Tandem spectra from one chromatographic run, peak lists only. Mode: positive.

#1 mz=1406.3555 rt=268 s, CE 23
1390.3328|14, 1389.3278|100, 1367.2859|5, 1345.3168|5, 1315.6151|3, 1175.2509|9, 984.2039|7, 983.2059|4, 963.4053|3, 813.2064|15, 769.1739|7, 632.1827|3, 621.1601|8, 578.1428|3, 577.1338|14, 478.4100|4, 429.1174|7, 385.0926|11, 378.3494|3, 316.2954|3, 237.0760|4, 193.0494|17, 184.8675|3, 160.9484|3

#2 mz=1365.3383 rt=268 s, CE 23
1349.3192|7, 1348.3119|100, 1347.3165|15, 1175.2455|5, 1156.7340|3, 983.2015|6, 772.1854|8, 771.1846|9, 770.1829|7, 758.0659|3, 611.9379|3, 579.1423|5, 578.1394|8, 577.1328|3, 468.2302|3, 387.0985|3, 386.0959|7, 385.0931|10, 194.0534|8, 193.0500|17, 149.0236|3

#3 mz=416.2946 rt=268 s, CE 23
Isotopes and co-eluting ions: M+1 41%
297.2791|100, 254.1252|67

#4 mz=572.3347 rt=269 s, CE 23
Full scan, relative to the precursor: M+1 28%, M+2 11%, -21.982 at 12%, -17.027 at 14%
572.3351|19, 511.2212|3, 356.1326|2, 215.1276|3, 184.0732|100, 167.9799|2, 89.0598|2

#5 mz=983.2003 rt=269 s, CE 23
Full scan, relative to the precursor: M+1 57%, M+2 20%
983.2001|100

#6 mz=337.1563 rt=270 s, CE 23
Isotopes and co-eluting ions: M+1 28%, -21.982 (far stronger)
337.1558|100, 320.2982|5, 283.0723|7, 266.1612|4, 128.1464|4, 87.0553|14, 73.0095|4

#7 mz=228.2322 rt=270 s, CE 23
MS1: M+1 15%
228.2320|100

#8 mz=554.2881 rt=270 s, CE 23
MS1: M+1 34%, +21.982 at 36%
545.7985|5, 413.2680|100, 312.0893|5, 202.0678|5, 115.1378|4, 112.8911|6, 68.9205|4

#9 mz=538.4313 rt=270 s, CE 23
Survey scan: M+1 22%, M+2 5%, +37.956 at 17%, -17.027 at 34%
523.5118|37, 505.1060|40, 492.2420|48, 427.2195|59, 397.2953|38, 361.1312|36, 184.0737|100

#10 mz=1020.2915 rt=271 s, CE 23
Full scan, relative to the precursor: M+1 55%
1004.2718|9, 1003.2648|100, 828.6290|3, 750.5143|2, 577.1329|3, 534.5985|2, 488.7455|3, 427.1394|9, 385.0909|11, 302.1479|2, 274.0178|2, 235.0970|2, 193.0495|16, 149.0235|3, 142.9484|2, 117.1570|2

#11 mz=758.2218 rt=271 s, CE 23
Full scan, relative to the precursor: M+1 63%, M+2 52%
758.2160|5, 673.2379|4, 630.5955|4, 539.5244|4, 535.7523|4, 503.1078|49, 496.2643|4, 429.0886|61, 415.0373|35, 359.0287|30, 355.0698|30, 342.7381|5, 341.0177|9, 299.0835|5, 299.0617|100, 295.1019|5, 282.8727|4, 281.0513|24, 239.0950|20, 230.9393|4, 225.0429|5, 221.0848|13, 167.0557|6, 149.0451|6, 136.0064|4, 94.9990|3, 89.0668|3

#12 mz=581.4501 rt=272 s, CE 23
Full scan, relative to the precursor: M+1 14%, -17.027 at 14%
447.8777|15, 364.8597|13, 334.3224|15, 282.7340|13, 185.0773|23, 184.0733|100, 133.0495|11

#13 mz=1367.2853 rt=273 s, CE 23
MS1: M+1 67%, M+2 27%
1367.2847|100, 1350.3138|1

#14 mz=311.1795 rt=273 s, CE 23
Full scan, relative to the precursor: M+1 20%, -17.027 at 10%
311.1805|100, 287.8737|61, 252.8544|68, 219.9794|71, 159.8277|66, 117.9234|65, 105.0697|69, 87.0555|80, 53.0559|60

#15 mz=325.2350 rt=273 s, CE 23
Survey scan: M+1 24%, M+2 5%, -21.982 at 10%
325.2350|100, 321.2222|1, 287.7105|1, 287.6835|1, 207.8140|1

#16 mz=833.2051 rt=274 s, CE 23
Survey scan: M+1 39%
833.2046|100, 601.0888|1, 573.8081|1, 502.0165|1, 430.0888|1, 415.0349|1, 356.0707|2, 355.0698|3, 299.0620|1, 297.1587|1, 281.0505|1, 239.0946|1, 119.9184|1

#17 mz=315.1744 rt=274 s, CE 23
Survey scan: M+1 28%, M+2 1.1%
151.8483|96, 109.0038|99, 92.0315|97, 66.8861|94, 52.9392|100

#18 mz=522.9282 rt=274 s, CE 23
504.3446|3, 185.0769|5, 184.0732|100

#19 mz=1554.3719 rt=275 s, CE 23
1538.3535|12, 1537.3430|100, 1367.2882|5, 1039.7086|2, 961.2164|23, 833.2048|2, 769.1752|20, 577.1337|23, 385.0914|22, 376.9794|2, 193.0496|20

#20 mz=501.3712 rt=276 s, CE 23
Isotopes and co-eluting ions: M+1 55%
501.3683|100, 483.3568|14, 459.2476|19, 415.3910|3, 339.2879|3, 338.0299|3, 184.0732|57, 164.0075|10, 117.9057|3, 104.1069|45

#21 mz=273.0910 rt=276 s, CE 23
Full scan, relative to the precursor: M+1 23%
273.2212|3, 273.1840|1, 273.0909|100

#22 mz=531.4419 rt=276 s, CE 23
476.7984|57, 390.2715|100, 199.0370|49, 146.9175|46

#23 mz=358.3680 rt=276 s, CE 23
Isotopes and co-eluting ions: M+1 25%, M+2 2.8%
358.3678|100, 358.0682|1

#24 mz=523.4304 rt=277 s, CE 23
505.3474|3, 185.0768|21, 184.0732|100

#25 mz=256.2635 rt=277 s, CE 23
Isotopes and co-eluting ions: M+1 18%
256.2632|100

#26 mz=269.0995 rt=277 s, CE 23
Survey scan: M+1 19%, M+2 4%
269.1901|1, 269.0992|100

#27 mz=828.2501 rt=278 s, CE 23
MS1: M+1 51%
812.2244|4, 811.2228|100, 235.0966|6, 193.0495|9, 149.0235|4

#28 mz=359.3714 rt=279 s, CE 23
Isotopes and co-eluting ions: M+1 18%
359.3711|100, 274.7133|1

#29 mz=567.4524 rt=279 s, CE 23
465.7370|73, 457.4619|77, 441.3481|100, 441.3077|81, 238.0620|73, 168.2016|67, 166.8952|81

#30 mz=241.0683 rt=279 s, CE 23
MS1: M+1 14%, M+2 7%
241.2163|96, 241.1949|100, 241.1799|49, 241.1584|71, 241.0677|95, 241.0379|41

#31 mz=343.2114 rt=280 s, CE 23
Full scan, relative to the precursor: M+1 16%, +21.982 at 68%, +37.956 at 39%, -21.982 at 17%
327.6570|100, 167.9765|88

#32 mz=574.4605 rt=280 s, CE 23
406.4528|4, 198.8559|6, 184.0733|100, 132.0809|4

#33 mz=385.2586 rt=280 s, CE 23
359.0764|100, 308.8738|66, 161.0426|65, 130.8772|65, 69.0419|65

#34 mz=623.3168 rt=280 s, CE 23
623.3160|100, 605.3060|4, 582.3121|2, 530.4161|2, 461.2650|2, 443.2525|20, 373.3160|2, 341.3055|3, 284.1953|2, 283.0185|8, 265.0082|3, 258.1399|2, 185.0767|8, 184.0733|51, 98.0779|2

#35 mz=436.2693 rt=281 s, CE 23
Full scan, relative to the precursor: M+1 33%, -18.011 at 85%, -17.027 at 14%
193.2035|88, 191.9584|83, 64.9080|100, 57.9768|79, 52.0830|85

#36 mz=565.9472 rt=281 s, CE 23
546.2533|21, 517.7147|10, 488.0803|9, 425.8241|10, 342.3092|27, 341.3052|100, 309.7357|11, 260.1039|11, 155.0104|21

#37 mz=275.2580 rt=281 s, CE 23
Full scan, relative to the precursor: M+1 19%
272.2404|85, 264.3167|100, 251.0344|84, 173.0643|84, 170.0193|87, 111.0960|79

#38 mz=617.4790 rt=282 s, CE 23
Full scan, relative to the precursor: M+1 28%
600.4398|96, 567.7459|93, 549.2746|100, 159.1348|84

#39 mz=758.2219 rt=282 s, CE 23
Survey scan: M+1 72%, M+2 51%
503.1076|54, 445.1199|5, 429.0890|53, 415.0367|47, 373.0790|4, 359.0286|38, 355.0701|45, 341.0198|9, 299.0618|100, 295.1032|5, 281.0510|41, 266.1322|4, 239.0947|21, 225.0434|13, 221.0853|13, 190.8697|4, 184.0742|6, 167.0551|7, 149.0450|7, 143.1409|4, 135.8790|4, 127.0427|5, 119.9496|4, 87.0440|4

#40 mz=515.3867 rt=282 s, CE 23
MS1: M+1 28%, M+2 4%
515.3860|16, 497.3757|4, 184.0733|100

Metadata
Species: Homo sapiens
Mass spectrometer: Thermo Orbitrap Exploris 240
Preparation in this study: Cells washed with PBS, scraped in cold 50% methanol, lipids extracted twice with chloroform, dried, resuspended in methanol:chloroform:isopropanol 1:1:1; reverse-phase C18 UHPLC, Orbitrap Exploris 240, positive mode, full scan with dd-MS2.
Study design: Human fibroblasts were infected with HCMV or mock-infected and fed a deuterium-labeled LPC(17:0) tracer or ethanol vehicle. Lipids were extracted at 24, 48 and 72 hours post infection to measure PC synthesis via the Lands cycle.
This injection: material: cultured fibroblast cells; time: 48 hours post infection; treatment: HCMV infection (TB40/E-GFP); strain: HFF-hTERT fibroblasts
Dataset: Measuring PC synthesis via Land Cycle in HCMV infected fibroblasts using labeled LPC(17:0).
